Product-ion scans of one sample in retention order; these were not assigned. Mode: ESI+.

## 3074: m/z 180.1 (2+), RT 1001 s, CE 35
58.1 [54]
59.0 [61]
60.1 [31]
150.9 [5]
163.1 [15]
201.2 [14]
202.2 [10]
203.2 [4]
210.3 [4]
216.2 [64]
217.2 [31]
218.3 [18]
219.3 [4]
272.3 [4]
286.3 [100]
287.3 [38]
288.2 [23]
289.2 [14]
300.2 [27]
301.2 [46]
302.3 [32]
303.4 [12]

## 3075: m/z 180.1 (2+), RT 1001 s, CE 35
58.0 [56]
59.0 [62]
60.1 [34]
150.8 [7]
163.0 [5]
201.1 [13]
202.2 [13]
210.2 [4]
216.2 [81]
217.1 [36]
218.2 [9]
244.2 [5]
245.1 [4]
272.4 [5]
286.2 [100]
287.2 [50]
288.3 [26]
300.3 [48]
301.3 [54]
302.3 [29]
303.3 [12]

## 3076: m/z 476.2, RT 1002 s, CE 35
291.2 [10]
301.2 [4]
329.0 [100]
458.0 [9]

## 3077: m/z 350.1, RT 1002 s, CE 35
175.1 [7]
203.1 [54]
221.1 [100]
332.1 [65]

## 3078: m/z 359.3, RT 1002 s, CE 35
244.2 [34]
272.2 [11]
300.2 [100]

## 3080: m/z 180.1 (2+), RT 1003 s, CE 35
58.1 [63]
59.0 [71]
60.0 [32]
151.0 [7]
163.2 [17]
201.2 [13]
202.2 [11]
216.2 [72]
217.1 [41]
218.2 [21]
219.1 [5]
244.3 [6]
272.3 [10]
273.2 [8]
286.2 [100]
287.3 [56]
288.3 [34]
289.2 [11]
300.2 [36]
301.2 [44]
302.2 [35]
303.3 [13]

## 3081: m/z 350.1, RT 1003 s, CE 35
175.1 [8]
203.1 [54]
221.1 [100]
332.1 [62]

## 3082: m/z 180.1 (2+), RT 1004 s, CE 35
58.0 [58]
59.0 [73]
60.1 [36]
150.9 [8]
163.0 [5]
201.2 [18]
202.2 [14]
203.2 [4]
210.2 [6]
216.2 [76]
217.1 [36]
218.2 [10]
272.3 [18]
273.2 [8]
274.2 [5]
286.2 [100]
287.2 [56]
288.3 [28]
300.2 [46]
301.2 [56]
302.3 [34]
303.3 [12]

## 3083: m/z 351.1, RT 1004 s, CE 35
175.2 [9]
176.1 [8]
203.1 [55]
204.2 [50]
221.1 [98]
222.1 [96]
332.2 [19]
333.2 [100]

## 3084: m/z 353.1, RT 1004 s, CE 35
177.2 [6]
203.2 [5]
204.1 [12]
205.2 [28]
206.1 [23]
221.0 [9]
222.1 [27]
223.1 [51]
224.1 [47]
317.1 [5]
335.1 [100]

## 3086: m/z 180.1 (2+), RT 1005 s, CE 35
58.0 [71]
59.0 [95]
60.1 [43]
151.0 [17]
151.8 [8]
163.1 [23]
201.2 [19]
202.2 [13]
216.1 [95]
217.2 [39]
218.3 [14]
219.3 [7]
272.3 [27]
273.2 [10]
286.2 [100]
287.3 [65]
288.3 [32]
289.2 [16]
300.3 [49]
301.2 [44]
302.2 [34]
303.3 [25]

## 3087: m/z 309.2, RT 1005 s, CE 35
100.1 [100]
101.1 [62]
292.0 [4]

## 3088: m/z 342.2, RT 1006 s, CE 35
117.2 [13]
163.0 [64]
180.2 [11]
211.2 [7]
212.3 [7]
281.3 [8]
282.3 [25]
283.3 [15]
323.6 [17]
324.7 [100]

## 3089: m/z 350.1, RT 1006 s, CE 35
144.0 [5]
175.2 [8]
203.1 [53]
221.1 [100]
332.1 [64]

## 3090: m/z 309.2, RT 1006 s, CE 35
100.1 [100]

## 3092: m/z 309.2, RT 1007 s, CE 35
100.1 [100]
101.1 [42]
102.1 [6]

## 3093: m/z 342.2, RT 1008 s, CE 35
117.1 [13]
162.5 [8]
163.1 [52]
180.2 [12]
211.2 [6]
212.3 [6]
281.5 [9]
282.4 [19]
283.3 [9]
323.3 [6]
324.6 [100]

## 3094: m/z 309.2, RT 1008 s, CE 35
100.1 [100]

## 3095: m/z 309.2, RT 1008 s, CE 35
100.1 [97]
101.1 [100]
102.1 [34]
293.1 [5]

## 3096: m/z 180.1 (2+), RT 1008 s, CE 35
58.0 [49]
59.0 [65]
60.1 [27]
120.1 [5]
150.8 [8]
201.1 [10]
202.2 [11]
210.3 [6]
216.2 [83]
217.2 [26]
244.1 [5]
272.2 [22]
273.3 [8]
286.2 [100]
287.3 [51]
288.4 [6]
300.3 [41]
301.2 [48]
302.3 [24]

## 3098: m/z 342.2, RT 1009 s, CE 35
117.0 [13]
163.0 [64]
180.3 [9]
282.3 [12]
283.3 [4]
323.8 [23]
324.7 [100]

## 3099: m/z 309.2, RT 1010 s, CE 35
100.1 [100]
101.1 [61]
292.1 [6]

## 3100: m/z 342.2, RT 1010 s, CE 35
117.1 [7]
118.2 [4]
162.9 [31]
164.0 [26]
180.4 [28]
212.2 [5]
282.5 [9]
283.3 [13]
284.3 [7]
324.3 [8]
325.6 [100]
333.7 [4]

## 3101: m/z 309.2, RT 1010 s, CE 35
100.1 [100]
291.1 [7]

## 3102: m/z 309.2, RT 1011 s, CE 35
100.1 [89]
101.1 [100]
102.2 [31]
293.1 [12]
302.2 [8]

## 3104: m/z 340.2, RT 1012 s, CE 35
117.1 [12]
162.9 [57]
180.1 [6]
282.3 [8]
323.1 [4]
324.6 [100]

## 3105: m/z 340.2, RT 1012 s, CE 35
117.0 [8]
118.1 [6]
163.0 [38]
164.0 [24]
180.2 [11]
180.9 [11]
212.2 [5]
213.3 [5]
282.3 [6]
283.3 [18]
284.3 [7]
297.1 [4]
324.6 [15]
325.6 [100]
333.9 [5]

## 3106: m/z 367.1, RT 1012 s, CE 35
230.9 [20]
248.9 [12]
330.5 [24]
331.2 [6]
348.4 [35]
349.0 [100]
358.0 [15]

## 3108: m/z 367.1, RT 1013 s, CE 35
231.9 [15]
250.1 [8]
307.2 [5]
324.2 [5]
331.0 [7]
331.9 [19]
345.9 [5]
349.4 [35]
350.0 [100]
358.3 [7]
358.9 [15]
359.8 [4]

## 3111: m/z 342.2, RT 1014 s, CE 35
117.0 [10]
163.0 [57]
180.3 [5]
211.3 [5]
212.3 [4]
281.2 [7]
282.2 [16]
283.3 [9]
323.3 [5]
324.6 [100]
332.9 [5]

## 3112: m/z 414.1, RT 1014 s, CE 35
269.2 [5]
281.1 [61]
282.1 [100]
379.0 [6]

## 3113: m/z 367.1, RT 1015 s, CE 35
231.0 [13]
249.0 [9]
330.8 [18]
348.2 [13]
348.9 [100]
358.0 [15]

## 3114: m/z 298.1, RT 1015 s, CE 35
136.0 [100]
163.1 [6]
253.1 [5]

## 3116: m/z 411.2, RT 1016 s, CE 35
281.1 [100]
282.2 [29]

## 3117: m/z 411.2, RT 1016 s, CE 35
268.2 [4]
269.2 [5]
281.1 [59]
282.1 [100]

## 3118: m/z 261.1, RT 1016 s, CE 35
86.1 [29]
132.1 [100]
198.1 [5]
243.1 [8]
244.2 [32]

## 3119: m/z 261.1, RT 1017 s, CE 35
86.1 [36]
87.1 [23]
132.1 [100]
133.1 [97]
199.1 [10]
244.1 [15]
245.1 [58]

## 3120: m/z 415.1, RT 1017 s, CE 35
269.2 [8]
270.2 [6]
281.1 [37]
282.1 [100]
283.1 [89]
380.0 [8]
397.2 [5]

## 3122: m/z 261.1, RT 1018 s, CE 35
86.1 [34]
87.1 [8]
132.1 [100]
133.1 [30]
198.1 [4]
199.2 [4]
243.1 [4]
244.2 [25]
245.2 [17]

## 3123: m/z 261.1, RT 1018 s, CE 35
86.1 [34]
87.1 [22]
132.1 [100]
133.1 [91]
199.2 [9]
244.1 [14]
245.1 [56]

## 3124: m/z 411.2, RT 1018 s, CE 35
268.1 [6]
281.1 [100]

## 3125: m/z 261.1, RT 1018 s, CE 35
86.1 [27]
87.1 [35]
88.2 [13]
132.1 [70]
133.1 [100]
134.2 [67]
200.2 [11]
245.1 [20]
246.1 [73]

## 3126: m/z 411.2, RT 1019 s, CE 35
268.2 [5]
269.1 [6]
281.1 [66]
282.1 [100]
379.0 [5]

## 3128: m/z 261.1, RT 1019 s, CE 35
86.1 [36]
87.1 [9]
132.1 [100]
133.0 [33]
198.2 [5]
243.1 [4]
244.2 [25]
245.2 [22]

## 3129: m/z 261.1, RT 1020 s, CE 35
86.1 [32]
87.1 [22]
132.1 [100]
133.1 [90]
199.1 [9]
244.1 [15]
245.1 [57]

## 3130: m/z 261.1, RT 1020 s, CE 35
86.1 [27]
87.0 [34]
88.2 [13]
132.1 [71]
133.1 [100]
134.1 [72]
200.1 [9]
245.1 [16]
246.2 [72]

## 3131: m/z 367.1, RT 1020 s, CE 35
230.9 [18]
248.8 [11]
330.0 [7]
330.9 [17]
348.2 [16]
348.9 [100]
358.1 [7]

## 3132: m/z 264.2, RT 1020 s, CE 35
86.1 [19]
87.1 [32]
88.1 [32]
89.2 [7]
132.1 [43]
133.2 [94]
134.1 [100]
135.1 [61]
200.1 [4]
201.2 [10]
246.2 [28]
247.2 [87]

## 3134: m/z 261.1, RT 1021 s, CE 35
86.1 [33]
87.1 [9]
132.1 [100]
133.2 [29]
198.1 [4]
243.2 [5]
244.1 [24]
245.2 [18]

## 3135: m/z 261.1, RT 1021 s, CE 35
86.1 [34]
87.1 [23]
132.1 [100]
133.1 [94]
199.1 [10]
244.4 [11]
245.2 [54]

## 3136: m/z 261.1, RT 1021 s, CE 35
86.1 [26]
87.1 [34]
88.1 [15]
132.2 [82]
133.1 [100]
134.1 [78]
200.1 [12]
245.1 [18]
246.1 [76]

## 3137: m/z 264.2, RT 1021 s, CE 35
86.1 [15]
87.1 [34]
88.1 [27]
89.0 [7]
132.0 [36]
133.1 [86]
134.1 [100]
135.1 [51]
201.1 [9]
246.1 [21]
247.2 [81]

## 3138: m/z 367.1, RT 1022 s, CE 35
119.0 [4]
231.0 [17]
248.5 [5]
249.1 [6]
330.5 [21]
348.2 [26]
349.0 [100]
358.1 [9]

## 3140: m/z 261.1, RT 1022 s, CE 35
86.1 [33]
87.2 [8]
132.1 [100]
133.1 [29]
198.1 [5]
199.2 [4]
243.3 [6]
244.2 [23]
245.1 [20]

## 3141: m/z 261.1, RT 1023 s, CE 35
86.0 [32]
87.1 [21]
132.1 [100]
133.1 [91]
199.1 [9]
244.1 [14]
245.2 [55]

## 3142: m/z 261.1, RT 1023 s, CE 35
86.1 [23]
87.1 [32]
88.0 [14]
132.1 [70]
133.1 [100]
134.1 [63]
200.2 [10]
245.1 [16]
246.1 [66]

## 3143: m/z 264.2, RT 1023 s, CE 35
86.1 [16]
87.1 [29]
88.1 [29]
89.1 [8]
132.1 [47]
133.0 [95]
134.1 [100]
135.1 [56]
200.1 [5]
201.1 [13]
246.1 [21]
247.2 [91]

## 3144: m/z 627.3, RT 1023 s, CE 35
261.2 [15]
262.2 [39]
263.2 [22]
445.8 [6]
499.7 [5]
500.3 [5]
538.5 [5]
548.1 [5]
567.4 [4]
569.2 [6]
574.5 [5]
575.2 [6]
579.6 [5]
584.4 [9]
585.2 [10]
593.3 [11]
594.2 [6]
595.1 [20]
596.1 [47]
610.2 [9]
611.2 [100]
619.8 [17]

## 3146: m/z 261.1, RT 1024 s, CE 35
86.1 [32]
87.1 [8]
132.1 [100]
133.1 [28]
198.2 [5]
243.1 [4]
244.1 [25]
245.2 [22]

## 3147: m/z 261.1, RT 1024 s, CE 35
86.1 [34]
87.1 [22]
132.1 [100]
133.1 [95]
199.1 [10]
244.2 [12]
245.1 [62]

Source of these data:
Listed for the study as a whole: Physcomitrium patens, blank sample
Acquired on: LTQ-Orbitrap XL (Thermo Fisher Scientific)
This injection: tissue: gametophore; strain: Gransden; organism: Physcomitrium patens; treatment: 14C treatment
Project: Physcomitrella patens metabolite analysis using stable isotopes
